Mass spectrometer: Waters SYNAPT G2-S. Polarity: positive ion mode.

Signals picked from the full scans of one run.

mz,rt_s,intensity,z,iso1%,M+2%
259.2835,1319,4.6e2,-,-,-
365.1329,1319,4.6e2,-,-,-
503.3338,1319,4.4e2,-,-,-
329.1915,1319,4.2e2,-,-,-
102.0920,1319,4.0e2,-,-,-
717.3656,1319,3.9e2,-,-,-
369.4267,1319,3.8e2,-,-,-
299.1613,1319,3.8e2,-,-,-
523.2996,1319,3.6e2,-,-,-
305.1847,1319,3.3e2,-,-,-
814.6316,1319,2.6e2,-,-,-
848.7570,1322,7.6e2,-,-,-
415.2513,1322,5.2e2,-,-,-
837.7670,1322,4.7e2,-,-,-
274.1696,1322,3.5e2,-,-,-
819.7810,1322,3.3e2,-,-,-
841.6554,1322,2.6e2,-,-,-
227.1830,1327,6.5e2,-,-,-
210.1543,1327,5.5e2,-,-,-
230.1494,1327,5.3e2,-,-,-
219.1839,1327,4.9e2,-,-,-
837.7540,1327,4.4e2,-,-,-
457.2741,1327,4.4e2,-,-,-
567.3280,1327,3.8e2,-,-,-
335.1214,1327,3.5e2,-,-,-
270.3144,1327,3.5e2,-,-,-
149.0829,1327,3.3e2,-,-,-
523.4683,1327,2.8e2,-,-,-
164.1270,1327,2.4e2,-,-,-
515.5398,1330,9.3e2,-,-,-
517.3487,1330,3.2e2,-,-,-
319.2816,1330,3.0e2,-,-,-
795.7244,1330,2.9e2,-,-,-
634.4477,1330,2.7e2,-,-,-
785.2301,1330,2.4e2,-,-,-
223.2168,1335,6.7e2,-,-,-
489.3153,1335,6.1e2,-,-,-
331.1491,1335,4.5e2,-,-,-
234.0813,1335,4.4e2,-,-,-
811.7549,1335,2.6e2,-,-,-
708.1270,1339,1.0e3,-,-,-
327.0748,1339,5.9e2,-,-,-
287.1255,1339,3.9e2,-,-,-
215.1256,1339,3.8e2,-,-,-
296.2954,1339,3.6e2,-,-,-
424.3605,1339,2.9e2,-,-,-
711.1996,1339,2.7e2,-,-,-
439.1937,1344,6.6e2,-,-,-
577.3679,1344,5.9e2,-,-,-
312.3629,1344,5.6e2,-,-,-
483.1770,1344,4.0e2,-,-,-
849.4387,1344,3.8e2,3,246,-
473.3234,1347,3.7e2,-,-,-
277.1904,1347,3.0e2,-,-,-
497.2296,1351,6.4e2,-,-,-
693.1825,1351,5.1e2,-,-,-
649.4234,1351,4.1e2,-,-,-
680.4780,1351,3.7e2,-,-,-
843.6828,1351,3.4e2,-,-,-
253.1422,1351,3.2e2,-,-,-
170.1323,1355,7.4e2,-,-,-
218.1078,1355,6.2e2,-,-,-
577.5203,1355,5.5e2,-,-,-
343.0159,1355,4.6e2,-,-,-
318.2799,1355,3.7e2,-,-,-
228.1021,1355,3.5e2,-,-,-
570.5934,1355,3.2e2,-,-,-
103.9558,1355,3.0e2,-,-,-
632.1165,1355,2.8e2,-,-,-
808.7418,1355,2.6e2,-,-,-
810.7441,1359,4.7e2,-,-,-
292.1903,1359,4.5e2,-,-,-
792.6601,1359,3.3e2,-,-,-
658.5119,1359,3.1e2,-,-,-
445.2913,1364,6.3e2,-,-,-
401.2667,1364,5.6e2,-,-,-
329.1932,1364,5.4e2,-,-,-
652.4092,1364,4.7e2,-,-,-
817.6616,1364,4.2e2,-,-,-
211.1798,1364,3.5e2,-,-,-
389.1918,1364,3.0e2,-,-,-
459.3089,1364,2.6e2,-,-,-
533.3436,1367,6.2e2,-,-,-
206.1193,1367,5.3e2,-,-,-
381.1108,1367,4.9e2,-,-,-
109.1015,1367,4.4e2,-,-,-
373.2188,1367,4.0e2,-,-,-
262.1789,1367,4.0e2,-,-,-
102.0920,1367,3.8e2,-,-,-
188.1277,1367,3.6e2,-,-,-
166.1092,1367,3.5e2,-,-,-
829.6584,1367,2.4e2,-,-,-
473.3194,1372,4.8e2,-,-,-
410.1865,1372,4.5e2,-,-,-
324.9856,1372,4.4e2,-,-,-
212.1643,1372,4.3e2,-,-,-
226.1436,1372,4.2e2,-,-,-
564.3545,1372,3.8e2,-,-,-
784.4873,1372,3.7e2,-,-,-
213.2423,1372,3.5e2,-,-,-
633.1129,1372,2.9e2,-,-,-
331.1517,1375,4.9e2,-,-,-
315.1772,1375,4.8e2,-,-,-
389.2495,1375,4.8e2,-,-,-
520.3305,1375,4.6e2,-,-,-
210.1767,1375,4.3e2,-,-,-
607.3887,1375,3.6e2,-,-,-
459.2837,1375,3.4e2,-,-,-
320.2939,1375,3.3e2,-,-,-
101.0089,1375,3.2e2,-,-,-
324.3226,1375,3.1e2,-,-,-
290.1761,1375,3.1e2,-,-,-
752.2448,1379,5.8e2,-,-,-
347.3145,1379,4.9e2,-,-,-
786.5912,1379,4.3e2,-,-,-
207.1854,1379,4.0e2,-,-,-
277.1909,1379,3.6e2,-,-,-
845.6877,1379,3.5e2,-,-,-
655.3748,1379,3.5e2,-,-,-
784.1415,1379,3.1e2,-,-,-
614.4834,1379,2.5e2,-,-,-
285.3371,1384,5.8e2,-,-,-
782.1301,1384,4.9e2,-,-,-
577.5134,1384,4.5e2,-,-,-
319.2840,1384,4.3e2,-,-,-
268.9779,1384,4.2e2,-,-,-
681.4938,1384,3.8e2,-,-,-
311.2670,1384,3.6e2,-,-,-
516.5390,1384,3.3e2,-,-,-
644.4868,1384,3.0e2,-,-,-
122.9808,1384,2.4e2,-,-,-
848.7548,1387,5.7e2,-,-,-
702.4111,1387,5.1e2,-,-,-
631.1156,1387,4.9e2,-,-,-
608.3862,1387,4.0e2,-,-,-
809.7379,1387,3.9e2,-,-,-
241.2355,1387,3.4e2,-,-,-
786.2311,1387,2.9e2,-,-,-
381.1085,1392,6.6e2,-,-,-
417.0334,1392,6.6e2,-,-,-
517.3456,1392,4.6e2,-,-,-
523.3025,1392,4.5e2,-,-,-
223.0636,1392,4.0e2,-,-,-
430.2410,1392,3.7e2,-,-,-
694.1765,1392,3.3e2,-,-,-
181.1583,1392,3.2e2,-,-,-
437.2029,1392,3.0e2,-,-,-
785.2340,1392,2.9e2,-,-,-
822.7386,1392,2.7e2,-,-,-
711.2105,1395,5.5e2,-,-,-
234.0822,1395,2.9e2,-,-,-
621.3951,1400,4.9e2,-,-,-
181.1338,1400,4.3e2,-,-,-
101.0600,1400,3.6e2,-,-,-
381.2504,1400,3.3e2,-,-,-
365.1341,1400,3.2e2,-,-,-
787.5996,1400,2.6e2,-,-,-
225.1597,1400,2.2e2,-,-,-
551.6331,1404,9.8e2,-,-,-
227.1830,1404,6.5e2,-,-,-
722.5180,1404,6.1e2,-,-,-
631.1085,1404,4.6e2,-,-,-
329.2092,1404,4.0e2,-,-,-
539.1590,1404,3.8e2,-,-,-
379.1375,1404,3.2e2,-,-,-
665.4188,1404,2.8e2,-,-,-
729.2248,1404,2.5e2,-,-,-
335.1241,1407,5.3e2,-,-,-
547.3586,1407,3.8e2,-,-,-
296.2941,1407,3.8e2,-,-,-
307.2002,1407,3.2e2,-,-,-
829.6661,1407,2.9e2,-,-,-
441.3237,1407,2.3e2,-,-,-
284.0248,1412,4.3e2,-,-,-
393.2058,1412,4.1e2,-,-,-
615.1788,1412,3.2e2,-,-,-
134.0712,1412,3.2e2,-,-,-
621.3578,1412,2.9e2,-,-,-
710.1211,1412,2.8e2,-,-,-
236.1637,1412,2.5e2,-,-,-
708.1334,1416,1.1e3,-,-,-
717.3615,1416,4.4e2,-,-,-
323.1947,1416,4.4e2,-,-,-
696.4324,1416,3.9e2,-,-,-
274.1696,1416,3.8e2,-,-,-
591.3844,1416,3.4e2,-,-,-
843.6753,1416,3.4e2,-,-,-
162.8995,1416,2.8e2,-,-,-
726.2364,1420,6.1e2,-,-,-
234.1848,1420,5.9e2,-,-,-
727.2159,1420,5.7e2,-,-,-
193.1700,1420,3.0e2,-,-,-
758.5705,1420,2.8e2,-,-,-
287.1259,1420,2.5e2,-,-,-
477.2982,1424,4.8e2,-,-,-
417.0311,1424,4.6e2,-,-,-
838.7800,1424,4.3e2,-,-,-
794.7116,1424,3.4e2,-,-,-
788.6143,1424,3.3e2,-,-,-
828.2629,1424,2.6e2,-,-,-
710.1964,1429,9.4e2,-,-,-
538.1691,1429,6.2e2,-,-,-
149.0831,1429,4.8e2,-,-,-
782.1644,1429,4.1e2,-,-,-
819.7832,1429,3.3e2,-,-,-
768.7027,1429,3.2e2,-,-,-
213.2410,1429,2.6e2,-,-,-
283.1728,1432,8.0e2,-,-,-
280.1903,1432,5.3e2,-,-,-
727.2378,1432,4.6e2,-,-,-
250.1895,1432,4.3e2,-,-,-
763.2138,1436,1.1e3,-,-,-
266.9957,1436,5.0e2,-,-,-
227.1997,1436,3.5e2,-,-,-
101.0605,1436,3.5e2,-,-,-
835.7526,1436,3.5e2,-,-,-
552.6334,1436,3.4e2,-,-,-
285.2901,1436,3.3e2,-,-,-
121.1027,1440,4.7e2,-,-,-
237.0783,1440,3.4e2,-,-,-
211.1793,1440,3.2e2,-,-,-
784.1460,1440,3.1e2,-,-,-
180.9793,1440,2.5e2,-,-,-
369.1240,1440,2.3e2,-,-,-
317.1365,1440,2.3e2,-,-,-
707.1163,1444,1.0e3,-,-,-
690.1932,1444,4.5e2,-,-,-
445.2872,1444,4.4e2,-,-,-
241.2354,1444,4.2e2,-,-,-
261.1952,1444,4.1e2,-,-,-
345.1660,1444,3.6e2,-,-,-
153.0915,1444,3.1e2,-,-,-
118.0657,1444,2.9e2,-,-,-
402.4081,1444,2.9e2,-,-,-
239.1770,1444,2.9e2,-,-,-
722.5137,1449,1.0e3,-,-,-
224.1641,1449,5.1e2,-,-,-
439.1958,1449,5.1e2,-,-,-
324.2295,1449,3.0e2,-,-,-
837.2213,1452,7.8e2,-,-,-
577.5180,1452,3.8e2,-,-,-
754.2383,1452,2.1e2,-,-,-
393.2068,1457,4.1e2,-,-,-
516.5413,1457,4.0e2,-,-,-
841.6657,1457,3.1e2,-,-,-
369.4282,1457,3.0e2,-,-,-
311.2679,1457,2.5e2,-,-,-
402.2698,1457,2.3e2,-,-,-
312.3613,1461,5.2e2,-,-,-
429.2948,1461,5.0e2,-,-,-
805.2306,1461,4.9e2,-,-,-
808.7309,1461,4.8e2,-,-,-
787.6011,1461,4.3e2,-,-,-
848.7738,1464,4.6e2,-,-,-
327.2045,1464,4.1e2,-,-,-
253.1909,1464,3.3e2,-,-,-
151.1229,1464,3.2e2,-,-,-
299.1615,1469,4.3e2,-,-,-
400.9827,1469,3.8e2,-,-,-
274.1695,1469,3.8e2,-,-,-
355.2839,1469,3.7e2,-,-,-
439.1893,1472,5.3e2,-,-,-
761.3875,1472,5.0e2,-,-,-
708.1146,1472,4.9e2,-,-,-
193.1445,1477,5.3e2,-,-,-
335.3416,1477,3.3e2,-,-,-
